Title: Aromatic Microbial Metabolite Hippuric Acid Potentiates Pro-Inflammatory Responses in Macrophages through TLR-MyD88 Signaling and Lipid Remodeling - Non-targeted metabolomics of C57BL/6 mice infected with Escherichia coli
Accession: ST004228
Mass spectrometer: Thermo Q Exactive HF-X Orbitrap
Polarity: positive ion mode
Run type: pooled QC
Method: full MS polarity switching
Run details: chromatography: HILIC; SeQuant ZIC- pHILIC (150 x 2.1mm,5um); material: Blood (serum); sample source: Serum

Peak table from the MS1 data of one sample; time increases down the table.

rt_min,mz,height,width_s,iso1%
1.62,113.0600,1.0e6,20,-
1.62,357.2793,9.0e5,18,-
1.62,99.0807,8.6e5,19,-
1.62,271.1545,4.5e5,16,-
1.62,151.0758,3.5e5,12,-
1.62,113.0964,3.5e5,9,-
1.63,262.1654,1.0e6,15,-
1.63,265.1965,9.4e5,23,-
1.63,225.1490,8.3e5,20,-
1.63,278.1603,7.1e5,19,-
1.63,131.0706,6.7e5,26,-
1.63,318.1917,6.0e5,22,-
1.63,295.1910,5.9e5,15,-
1.63,225.1126,5.9e5,23,-
1.63,281.1390,5.0e5,16,-
1.63,269.1752,4.9e5,26,-
1.63,336.2022,4.5e5,11,-
1.63,289.2168,4.5e5,13,-
1.63,340.0856,4.5e5,15,-
1.63,155.0707,4.3e5,26,-
1.65,139.0757,1.1e6,23,-
1.65,227.1283,1.1e6,21,-
1.65,420.2773,8.0e5,18,-
1.65,171.1020,7.1e5,34,-
1.65,250.1807,6.8e5,19,-
1.65,169.1228,6.5e5,21,-
1.65,486.3629,6.1e5,30,-
1.65,125.0601,6.0e5,21,-
1.65,229.1440,5.1e5,27,-
1.65,165.1279,4.6e5,16,-
1.65,195.0885,4.5e5,15,-
1.65,157.0863,4.5e5,19,-
1.65,115.0869,3.9e5,12,-
1.65,180.1024,3.9e5,8,-
1.65,246.1340,3.4e5,9,-
1.65,83.0494,3.2e5,11,-
1.65,202.1807,3.1e5,9,-
1.67,268.1912,1.2e6,21,-
1.67,155.1070,1.2e6,25,-
1.67,165.0915,1.0e6,36,-
1.67,361.2743,8.3e5,23,-
1.67,360.2385,7.3e5,17,-
1.67,274.1654,7.0e5,20,-
1.67,244.1868,7.0e5,20,-
1.67,304.1759,6.4e5,20,-
1.67,117.0913,6.1e5,28,-
1.67,127.1121,5.5e5,23,-
1.67,232.1549,5.4e5,18,-
1.67,188.1286,5.4e5,15,-
1.67,416.2158,5.4e5,17,-
1.67,292.1759,5.4e5,13,-
1.67,197.1541,4.8e5,29,-
1.67,337.2378,3.7e5,7,-
1.69,317.2158,2.5e6,19,-
1.69,374.3635,1.5e6,21,31
1.69,183.1021,1.5e6,21,-
1.69,141.0914,1.4e6,21,-
1.69,101.0600,1.3e6,25,-
1.69,192.1154,1.2e6,18,-
1.69,260.1862,1.1e6,19,-
1.69,139.1121,9.1e5,22,-
1.69,399.1770,7.3e5,18,-
1.69,271.1784,5.7e5,15,-
1.69,129.0913,4.9e5,22,-
1.69,194.1126,4.5e5,9,-
1.69,199.1334,4.5e5,21,-
1.69,248.1500,4.1e5,18,-
1.69,731.6075,3.1e5,10,-
1.69,198.1858,3.1e5,9,-
1.71,278.1862,5.4e6,17,35
1.71,298.1147,2.9e6,16,-
1.71,701.5605,1.1e6,19,47
1.71,197.1178,8.1e5,22,-
1.71,184.0610,7.4e5,15,-
1.71,211.0970,4.0e5,20,-
1.73,480.2788,6.6e6,22,33
1.73,149.1177,5.1e6,19,13
1.73,703.5763,3.2e6,13,40
1.73,166.1442,2.4e6,18,-
1.73,516.3002,2.3e6,18,35
1.73,188.1650,1.6e6,18,-
1.73,346.2230,1.5e6,27,-
1.73,362.7596,1.2e6,13,-
1.73,131.1070,6.3e5,21,-
1.75,58.2629,4.8e6,7,-
1.75,58.0385,3.2e6,8,-
1.75,73.0650,3.1e6,18,-
1.75,98.9844,1.3e6,36,-
1.75,555.3651,1.2e6,15,31
1.75,590.3827,9.8e5,17,-
1.75,215.1283,9.4e5,18,-
1.75,539.3909,7.3e5,16,-
1.75,572.3722,6.1e5,18,-
1.75,410.3273,5.8e5,19,-
1.75,290.1603,5.5e5,15,-
1.75,504.3094,4.6e5,11,-
1.75,274.2018,3.8e5,12,-
1.77,426.3585,6.5e6,16,33
1.77,524.4015,8.7e5,13,-
1.77,448.3429,7.2e5,12,-
1.77,552.4035,5.5e5,20,-
1.77,324.2022,5.1e5,15,-
1.77,266.1603,5.0e5,12,-
1.78,462.2681,5.1e6,16,24
1.78,570.3567,3.1e6,17,43
1.78,550.3877,2.9e6,17,31
1.78,63.1478,2.8e6,18,-
1.78,498.2893,2.7e6,19,41
1.78,520.3590,2.5e6,8,-
1.78,480.3094,2.4e6,16,30
1.78,58.3739,2.1e6,18,-
1.78,347.2220,1.8e6,9,-
1.78,420.2597,1.5e6,15,-
1.78,156.1119,1.3e6,11,-
1.78,500.2779,1.1e6,20,-
1.78,142.0834,9.9e5,17,-
1.78,142.0852,9.7e5,17,-
1.78,220.1102,8.4e5,17,-
1.78,63.2593,7.3e5,19,-
1.78,63.2598,6.6e5,17,-
1.78,438.2986,5.9e5,8,-
1.78,520.2727,4.2e5,6,-
1.78,142.3358,4.1e5,7,-
1.80,58.2629,6.4e6,11,-
1.80,58.0385,4.3e6,17,-
1.80,548.3725,3.9e6,18,32
1.80,58.0389,3.9e6,15,-
1.80,60.4812,2.9e6,17,-
1.80,131.0912,2.7e6,18,-
1.80,60.4816,2.6e6,16,-
1.80,131.0928,2.6e6,17,-
1.80,424.3428,2.5e6,19,29
1.80,63.1483,2.4e6,17,-
1.80,58.3744,1.9e6,15,-
1.80,538.3879,1.8e6,12,-
1.80,175.1526,1.2e6,18,-
1.80,536.3720,1.2e6,15,-
1.80,520.3108,1.2e6,11,-
1.80,58.1500,1.1e6,16,-
1.80,428.3741,1.1e6,18,-
1.80,136.0834,1.0e6,17,-
1.80,58.1504,9.9e5,15,-
1.80,122.0967,8.2e5,9,-
1.80,131.3436,7.8e5,16,-
1.80,60.5926,7.7e5,15,-
1.80,131.3421,7.1e5,18,-
1.80,60.5931,6.8e5,15,-
1.80,60.7051,6.4e5,17,-
1.80,218.1392,5.2e5,13,-
1.80,330.3372,4.8e5,15,-
1.80,107.0705,4.5e5,10,-
1.80,136.3358,4.1e5,11,-
1.80,142.3344,4.1e5,10,-
1.80,136.3344,3.9e5,11,-
1.80,136.5875,3.2e5,4,-
1.82,400.3428,5.3e6,18,25
1.82,508.3771,2.5e6,13,-
1.82,130.5889,1.4e6,16,-
1.82,125.0000,9.5e5,7,-
1.82,206.1755,8.8e5,18,-
1.82,520.4342,7.6e5,15,-
1.82,510.3926,7.4e5,11,-
1.82,127.0317,5.5e5,11,-
1.82,127.0304,5.4e5,15,-
1.82,60.7056,5.0e5,11,-
1.84,496.3615,6.0e6,9,24
1.84,104.1072,4.3e6,11,-
1.84,496.3575,3.5e6,16,41
1.84,508.3408,3.3e6,15,31
1.84,130.5873,1.7e6,16,-
1.84,522.3795,1.3e6,17,-
1.84,497.3636,1.0e6,10,-
1.84,344.2284,8.8e5,16,-
1.84,136.0851,8.8e5,16,-
1.84,71.0722,5.3e5,10,-
1.84,130.8383,5.3e5,11,-
1.84,60.2573,4.0e5,6,-
1.84,603.2937,3.8e5,7,-
1.84,422.3269,3.4e5,9,-
1.86,130.0835,4.7e6,16,-
1.86,130.0850,4.5e6,16,-
1.86,57.9260,3.6e6,16,-
1.86,57.9265,3.1e6,16,-
1.86,523.3503,2.8e6,15,-
1.86,256.1313,1.4e6,8,-
1.86,496.3744,1.4e6,12,-
1.86,130.3343,1.4e6,16,-
1.86,496.4268,1.3e6,11,-
1.86,496.2993,8.3e5,10,-
1.86,348.2256,4.5e5,18,-
1.86,399.2513,4.2e5,6,-
1.88,398.3271,2.7e6,13,25
1.88,300.2025,1.6e6,7,-
1.88,283.1756,1.2e6,13,-
1.88,584.3356,1.1e6,9,-
1.88,478.3218,9.7e5,8,-
1.88,502.3300,9.3e5,16,-
1.88,506.3607,8.6e5,18,-
1.88,566.3246,6.6e5,16,-
1.88,54.9240,5.2e5,8,-
